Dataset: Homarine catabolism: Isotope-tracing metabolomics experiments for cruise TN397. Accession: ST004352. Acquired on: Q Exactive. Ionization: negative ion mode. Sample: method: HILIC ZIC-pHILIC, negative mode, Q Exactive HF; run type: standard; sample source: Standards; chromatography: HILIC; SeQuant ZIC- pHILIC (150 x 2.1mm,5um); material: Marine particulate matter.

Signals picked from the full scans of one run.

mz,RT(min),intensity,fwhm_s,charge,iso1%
230.1050,3.34,5.6e4,13,-,-
100.0030,3.34,5.1e4,5,-,-
108.0324,3.34,4.5e4,9,-,-
166.0617,3.36,7.9e4,15,-,-
151.0392,3.37,6.6e4,25,-,-
114.0550,3.37,4.8e4,15,-,-
107.0492,3.39,4.1e4,8,-,-
83.0433,3.40,8.9e4,31,-,-
172.9574,3.40,7.7e4,6,-,-
255.1004,3.40,6.8e4,9,-,-
91.0390,3.40,4.5e4,6,-,-
131.0352,3.42,4.3e5,5,-,-
114.9352,3.42,1.0e5,9,-,-
200.0575,3.42,6.4e4,5,-,-
134.0463,3.43,4.3e5,6,-,-
88.0474,3.43,4.4e4,5,-,-
108.0446,3.43,4.3e4,13,-,-
61.0015,3.46,3.2e5,13,-,-
99.0441,3.48,4.6e4,35,-,-
110.0713,3.49,5.9e4,24,-,-
152.0823,3.49,5.4e4,8,-,-
165.0407,3.49,4.8e4,6,-,-
337.9065,3.51,6.4e4,36,-,-
199.1701,3.51,6.4e4,35,-,-
141.0548,3.51,6.0e4,36,-,-
100.0031,3.51,4.1e4,6,-,-
235.1214,3.55,1.1e5,57,-,-
114.9352,3.55,1.0e5,9,-,-
61.0361,3.55,1.0e5,12,-,-
115.0027,3.55,4.7e4,12,-,-
117.0547,3.57,4.1e5,41,-,-
170.9964,3.57,8.5e4,12,-,-
97.0648,3.57,4.0e4,17,-,-
213.0738,3.58,1.2e5,25,-,-
239.1401,3.58,7.0e4,74,-,-
143.0706,3.58,4.8e4,13,-,-
61.0273,3.60,1.3e5,20,-,-
159.0305,3.60,5.9e4,19,-,-
98.9657,3.60,4.5e4,22,-,-
123.0667,3.61,2.5e5,4,-,-
146.0463,3.61,1.4e5,4,-,-
224.0942,3.61,1.0e5,8,-,-
68.0243,3.61,7.6e4,9,-,-
237.0892,3.61,7.3e4,9,-,-
119.0479,3.61,7.2e4,15,-,-
139.0617,3.61,7.1e4,8,-,-
158.0353,3.61,7.0e4,21,-,-
218.1046,3.61,6.7e4,7,-,-
119.0435,3.61,6.2e4,43,-,-
160.0873,3.61,5.2e4,6,-,-
137.0542,3.61,4.3e4,8,-,-
239.1128,3.61,4.1e4,29,-,-
473.2834,3.64,5.1e4,28,-,-
107.0492,3.64,4.4e4,9,-,-
137.9397,3.66,5.1e5,121,-,-
166.0617,3.66,8.8e4,8,-,-
238.1278,3.66,6.6e4,9,-,-
146.0240,3.66,4.2e4,8,-,-
123.9516,3.66,4.1e4,9,-,-
206.0465,3.66,4.0e4,6,-,-
133.0398,3.67,2.1e5,14,-,-
174.0667,3.67,1.5e5,9,-,-
114.9351,3.67,1.2e5,5,-,-
124.0587,3.67,7.3e4,26,-,-
147.0557,3.67,6.3e4,23,-,-
97.0033,3.67,5.9e4,7,-,-
222.9699,3.67,4.4e4,10,-,-
172.0704,3.67,4.1e4,11,-,-
178.0727,3.69,6.7e4,6,-,-
95.9750,3.75,5.2e4,14,-,-
221.1546,3.77,5.6e4,12,-,-
160.0622,3.80,2.0e5,12,-,-
101.0346,3.80,6.7e4,10,-,-
108.0447,3.80,6.7e4,25,-,-
111.0442,3.80,5.9e4,12,-,-
252.1005,3.80,5.7e4,8,-,-
336.3280,3.81,7.3e4,116,-,-
191.0571,3.81,6.9e4,13,-,-
227.1050,3.81,6.7e4,15,-,-
116.0344,3.81,6.5e4,10,-,-
170.0466,3.81,6.3e4,9,-,-
187.0981,3.81,5.4e4,5,-,-
165.0408,3.81,4.9e4,9,-,-
214.0794,3.83,9.3e4,16,-,-
114.9350,3.83,7.5e4,6,-,-
100.0030,3.84,4.2e4,5,-,-
182.0465,3.87,5.8e4,7,-,-
199.0623,3.87,5.5e4,12,-,-
110.0713,3.87,5.2e4,14,-,-
185.0453,3.89,1.4e5,24,-,-
122.0544,3.89,7.0e4,11,-,-
229.0846,3.89,6.2e4,6,-,-
108.0386,3.90,1.4e5,23,-,-
61.0360,3.90,1.2e5,20,-,-
243.1000,3.90,9.6e4,40,-,-
223.0735,3.90,5.2e4,10,-,-
114.0551,3.90,4.3e4,7,-,-
115.0139,3.90,4.0e4,5,-,-
76.9869,3.92,4.9e5,5,-,-
250.0948,3.92,3.9e5,27,1,13
76.0029,3.92,1.8e5,5,-,-
114.0187,3.92,1.7e5,13,-,-
94.0036,3.92,1.0e5,11,-,-
117.0197,3.92,9.3e4,11,-,-
101.0346,3.92,7.7e4,14,-,-
218.1048,3.92,7.1e4,18,-,-
85.0032,3.92,6.7e4,6,-,-
199.1701,3.92,6.1e4,14,-,-
80.9158,3.93,4.3e5,27,-,-
69.0083,3.93,3.2e5,22,-,-
61.0169,3.93,1.9e5,11,-,-
165.1108,3.93,9.6e4,11,-,-
135.0435,3.93,9.5e4,18,-,-
154.0615,3.95,8.0e4,8,-,-
61.0055,3.95,7.2e4,13,-,-
78.9178,3.96,3.7e5,25,-,-
136.9476,3.96,5.6e4,26,-,-
139.0617,3.96,4.5e4,8,-,-
61.0272,3.98,1.3e5,17,-,-
176.0824,3.98,1.0e5,5,-,-
114.9352,3.98,1.0e5,16,-,-
178.0730,3.98,7.6e4,11,-,-
172.0510,3.98,5.1e4,7,-,-
283.6375,3.98,4.0e4,10,-,-
210.0593,3.99,1.5e5,15,-,-
80.0243,3.99,9.6e4,40,-,-
137.0712,3.99,6.3e4,41,-,-
149.0543,3.99,5.0e4,7,-,-
61.0015,4.00,3.2e5,5,-,-
159.0304,4.00,5.6e4,16,-,-
199.0736,4.02,1.0e5,18,-,-
116.9335,4.02,6.2e4,26,-,-
85.0032,4.02,5.9e4,7,-,-
238.1278,4.02,4.9e4,14,-,-
129.0548,4.05,2.3e5,89,-,-
109.9410,4.05,6.7e4,16,-,-
221.1546,4.05,6.4e4,12,-,-
95.9750,4.05,4.7e4,12,-,-
187.0980,4.05,4.1e4,8,-,-
213.0738,4.07,1.3e5,10,-,-
214.0807,4.07,1.2e5,34,-,-
193.0729,4.07,6.8e4,14,-,-
141.0662,4.07,6.0e4,9,-,-
166.0617,4.08,9.5e4,17,-,-
337.9065,4.08,7.8e4,32,-,-
110.9570,4.08,7.0e4,6,-,-
143.0706,4.10,6.0e4,16,-,-
134.8937,4.10,5.8e4,37,-,-
82.9599,4.11,6.9e4,25,-,-
319.1405,4.13,5.1e4,19,-,-
119.0241,4.14,1.9e5,12,-,-
188.0574,4.14,1.5e5,12,-,-
117.0198,4.14,1.3e5,19,-,-
211.0737,4.14,1.2e5,17,-,-
237.0893,4.14,1.1e5,6,-,-
61.0050,4.14,9.0e4,7,-,-
189.0890,4.14,8.9e4,17,-,-
68.0243,4.14,8.6e4,22,-,-
170.0466,4.14,7.9e4,10,-,-
215.1047,4.14,7.6e4,8,-,-
131.0435,4.14,7.6e4,21,-,-
96.0193,4.14,7.5e4,8,-,-
227.1049,4.14,7.3e4,9,-,-
82.0481,4.14,6.3e4,11,-,-
116.0424,4.14,5.6e4,31,-,-
152.0822,4.14,4.6e4,4,-,-
197.0831,4.14,4.4e4,6,-,-
114.9351,4.16,1.0e5,5,-,-
146.9652,4.16,4.3e4,6,-,-
213.0892,4.20,1.6e5,9,-,-
169.0514,4.20,9.4e4,30,-,-
182.0466,4.20,8.5e4,6,-,-
117.0911,4.20,7.2e4,67,-,-
229.0848,4.20,6.7e4,5,-,-
230.1047,4.20,6.7e4,14,-,-
115.0052,4.20,5.3e4,14,-,-
61.0271,4.22,1.4e5,19,-,-
199.1701,4.22,6.9e4,19,-,-
185.0455,4.22,5.1e4,7,-,-
108.0323,4.23,9.4e4,10,-,-
93.0277,4.23,7.5e4,8,-,-
83.0433,4.23,6.6e4,10,-,-
100.0030,4.23,6.4e4,9,-,-
114.9353,4.26,8.6e4,9,-,-
139.0618,4.26,5.1e4,11,-,-
239.1129,4.26,4.3e4,19,-,-
171.1385,4.29,8.9e4,52,-,-
473.2833,4.29,5.3e4,10,-,-
97.0284,4.32,7.0e4,29,-,-
143.0706,4.32,6.9e4,8,-,-
87.0189,4.32,6.1e4,20,-,-
101.0346,4.38,4.2e4,5,-,-
160.0702,4.40,8.7e4,14,-,-
124.0588,4.40,6.0e4,11,-,-
112.0587,4.40,5.8e4,7,-,-
82.9598,4.40,5.6e4,5,-,-
83.0127,4.40,5.3e4,5,-,-
149.0713,4.40,4.7e4,7,-,-
213.0892,4.41,1.4e5,9,-,-
61.0270,4.41,1.2e5,6,-,-
107.0604,4.41,5.5e4,5,-,-
109.9411,4.41,5.2e4,9,-,-
123.9504,4.41,5.2e4,7,-,-
117.0195,4.43,1.3e5,11,-,-
119.0479,4.43,6.6e4,9,-,-
197.0577,4.43,4.6e4,8,-,-
119.0241,4.44,2.1e5,5,-,-
164.0459,4.44,1.5e5,15,-,-
119.0354,4.44,1.4e5,55,-,-
93.0196,4.44,1.4e5,5,-,-
205.0727,4.44,1.3e5,4,-,-
191.0570,4.44,9.3e4,17,-,-
164.0571,4.44,8.4e4,20,-,-
154.0614,4.44,6.9e4,14,-,-
242.1047,4.44,6.5e4,6,-,-
226.1099,4.44,6.4e4,8,-,-
214.1094,4.44,5.2e4,7,-,-
126.0300,4.44,4.9e4,18,-,-
116.0344,4.46,6.0e4,14,-,-
180.0774,4.47,5.3e4,9,-,-
82.0481,4.47,4.3e4,9,-,-
203.0567,4.47,4.1e4,5,-,-
114.9353,4.49,1.3e5,24,-,-
132.0387,4.49,6.1e4,10,-,-
215.0685,4.49,5.3e4,9,-,-
221.1548,4.50,4.7e4,13,-,-
61.0270,4.52,1.2e5,12,-,-
82.9599,4.52,6.1e4,14,-,-
151.0699,4.52,5.3e4,11,-,-
213.0738,4.53,9.4e4,15,-,-
199.1702,4.53,6.9e4,8,-,-
249.9704,4.55,2.0e5,231,-,-
148.0702,4.55,6.6e4,21,-,-
116.9335,4.55,6.2e4,16,-,-
217.0846,4.55,4.5e4,6,-,-
119.0605,4.56,2.8e5,18,-,-
115.0292,4.56,1.4e5,18,-,-
185.0462,4.56,8.7e4,17,-,-
215.1047,4.56,8.1e4,7,-,-
137.0541,4.56,7.1e4,12,-,-
226.9843,4.56,5.8e4,7,-,-
91.0390,4.56,5.7e4,11,-,-
115.0027,4.56,4.4e4,9,-,-
144.0559,4.58,4.0e5,20,-,-
172.0623,4.58,3.9e5,20,-,-
89.0134,4.58,3.6e5,14,-,-
95.9791,4.58,2.6e5,76,-,-
148.0621,4.58,2.2e5,14,-,-
160.0510,4.58,2.2e5,15,-,-
133.0591,4.58,2.0e5,5,-,-
133.0399,4.58,2.0e5,14,-,-
199.0735,4.58,1.5e5,13,-,-
155.0357,4.58,1.4e5,8,-,-
230.1048,4.58,1.3e5,32,-,-
110.0713,4.58,9.6e4,15,-,-
241.0844,4.58,8.5e4,14,-,-
224.0941,4.58,8.4e4,6,-,-
179.0933,4.58,7.3e4,17,-,-
108.0324,4.58,7.2e4,29,-,-
158.0353,4.58,7.2e4,16,-,-
199.0622,4.58,6.4e4,7,-,-
138.0301,4.59,1.5e5,17,-,-
170.0467,4.59,7.9e4,6,-,-
66.0167,4.59,7.0e4,14,-,-
115.0139,4.59,6.8e4,19,-,-
85.0032,4.61,6.9e4,12,-,-
61.0360,4.62,1.2e5,18,-,-
135.9701,4.65,1.2e5,87,-,-
119.0479,4.65,8.7e4,20,-,-
99.0553,4.65,5.7e4,18,-,-
252.1006,4.68,6.2e4,16,-,-
172.0705,4.70,6.3e4,14,-,-
61.0054,4.70,6.2e4,13,-,-
197.0830,4.73,6.3e4,14,-,-
189.0778,4.74,3.8e5,36,-,-
225.0893,4.74,3.0e5,5,-,-
135.0555,4.74,2.8e5,23,-,-
213.0892,4.74,2.7e5,13,-,-
169.0514,4.74,1.4e5,13,-,-
117.0198,4.74,1.4e5,17,-,-
176.0824,4.74,1.3e5,53,-,-
200.0576,4.74,1.3e5,20,-,-
237.0894,4.74,1.2e5,28,-,-
96.0444,4.74,1.1e5,36,-,-
72.9920,4.74,1.1e5,60,-,-
134.0544,4.74,1.0e5,26,-,-
176.0936,4.74,9.7e4,17,-,-
239.1401,4.74,8.8e4,12,-,-
199.0622,4.74,8.4e4,16,-,-
187.0815,4.74,7.8e4,4,-,-
158.0353,4.74,7.2e4,18,-,-
180.0774,4.74,6.7e4,6,-,-
165.0409,4.74,6.0e4,15,-,-
204.0886,4.76,1.7e5,19,-,-
160.0703,4.76,8.8e4,23,-,-
92.0260,4.76,8.6e4,10,-,-
192.0888,4.76,7.4e4,14,-,-
172.0510,4.76,7.2e4,23,-,-
157.0117,4.76,6.9e4,8,-,-
215.0937,4.76,5.9e4,9,-,-
112.0588,4.76,4.7e4,5,-,-
170.9963,4.77,9.5e4,9,-,-
82.9599,4.77,8.5e4,12,-,-
158.0465,4.80,2.2e5,36,-,-
164.0653,4.80,6.6e4,31,-,-
202.0733,4.82,2.4e5,16,-,-
103.0292,4.82,8.0e4,5,-,-
182.0467,4.82,6.9e4,42,-,-
336.3281,4.82,6.2e4,5,-,-
152.0822,4.83,7.3e4,14,-,-
123.0303,4.83,7.1e4,9,-,-
178.0729,4.83,7.0e4,36,-,-
68.0243,4.85,1.2e5,14,-,-
115.0503,4.85,1.0e5,50,-,-
243.1001,4.86,1.1e5,17,-,-
100.0030,4.86,8.1e4,38,-,-
65.9974,4.88,5.2e5,39,-,-
67.0289,4.88,5.1e5,52,-,-
108.0193,4.88,4.8e5,15,-,-
69.0083,4.88,4.8e5,14,-,-
93.0083,4.88,4.6e5,41,-,-
134.0715,4.88,4.5e5,35,-,-
173.0827,4.88,4.1e5,42,-,-
149.0461,4.88,4.0e5,23,-,-
121.0398,4.88,4.0e5,20,-,-
162.0779,4.88,3.8e5,34,-,-
200.0939,4.88,3.2e5,10,-,-
174.0780,4.88,3.1e5,13,-,-
161.0462,4.88,2.8e5,21,-,-
111.0190,4.88,2.8e5,54,-,-
160.0622,4.88,2.6e5,14,-,-
94.0400,4.88,2.3e5,9,-,-
95.0604,4.88,2.0e5,49,-,-
140.0457,4.88,1.9e5,26,-,-
152.0458,4.88,1.9e5,19,-,-
188.0575,4.88,1.8e5,11,-,-
117.0448,4.88,1.7e5,54,-,-
80.0243,4.88,1.6e5,7,-,-
143.0355,4.88,1.5e5,15,-,-
137.0461,4.88,1.5e5,9,-,-
139.0504,4.88,1.5e5,42,-,-
179.0569,4.88,1.4e5,24,-,-
154.0614,4.88,1.3e5,12,-,-
193.0728,4.88,1.3e5,13,-,-
125.0711,4.88,1.2e5,41,-,-
159.0305,4.88,1.2e5,30,-,-
224.0942,4.88,1.1e5,12,-,-
229.0846,4.88,1.1e5,23,-,-
126.0300,4.88,1.1e5,7,-,-
110.0714,4.88,1.0e5,10,-,-
112.0394,4.88,9.5e4,36,-,-
151.0506,4.88,8.8e4,45,-,-
139.0617,4.88,8.8e4,13,-,-
74.0317,4.89,2.6e5,13,-,-
85.0396,4.89,1.1e5,47,-,-
178.0617,4.89,1.1e5,41,-,-
239.1055,4.92,1.3e5,80,-,-
135.0191,4.92,7.5e4,13,-,-
96.9838,4.94,5.8e4,8,-,-
97.0033,4.94,5.4e4,11,-,-
292.1407,4.95,1.3e5,25,-,-
76.9689,4.97,3.5e5,103,-,-
131.0435,4.97,9.2e4,18,-,-
215.1049,4.97,5.7e4,8,-,-
226.9795,4.98,7.0e4,19,-,-
318.7377,5.00,1.4e5,14,-,-
380.7147,5.01,4.9e5,8,-,-
226.8303,5.01,1.5e5,8,-,-
99.0189,5.03,4.5e5,73,-,-
76.0029,5.03,2.1e5,56,-,-
316.7395,5.03,2.0e5,13,-,-
84.0444,5.03,1.5e5,26,-,-
93.0447,5.03,1.4e5,55,-,-
123.0190,5.03,1.3e5,51,-,-
230.1396,5.03,9.1e4,27,-,-
199.1700,5.04,7.0e4,59,-,-
123.9945,5.04,6.8e4,9,-,-
443.6442,5.06,6.0e4,12,-,-
104.0244,5.07,3.0e5,19,-,-
164.0823,5.07,2.1e5,36,-,-
127.0504,5.07,1.6e5,57,-,-
93.0277,5.07,1.2e5,43,-,-
132.0387,5.07,1.1e5,14,-,-
108.0445,5.07,9.5e4,49,-,-
147.0556,5.07,9.4e4,59,-,-
218.1047,5.07,9.2e4,56,-,-
126.0663,5.07,9.1e4,11,-,-
116.0343,5.07,9.0e4,7,-,-
161.0826,5.09,3.2e5,19,-,-
165.0776,5.09,2.2e5,25,-,-
261.9599,5.09,7.9e4,13,-,-
176.0936,5.09,6.5e4,7,-,-
92.0325,5.10,1.9e5,71,-,-
146.0464,5.10,1.2e5,23,-,-
115.0139,5.10,8.4e4,28,-,-
139.0617,5.10,5.6e4,9,-,-
123.9491,5.10,4.9e4,8,-,-
185.0827,5.12,1.9e5,18,-,-
94.0036,5.12,1.4e5,12,-,-
63.9995,5.12,1.2e5,116,-,-
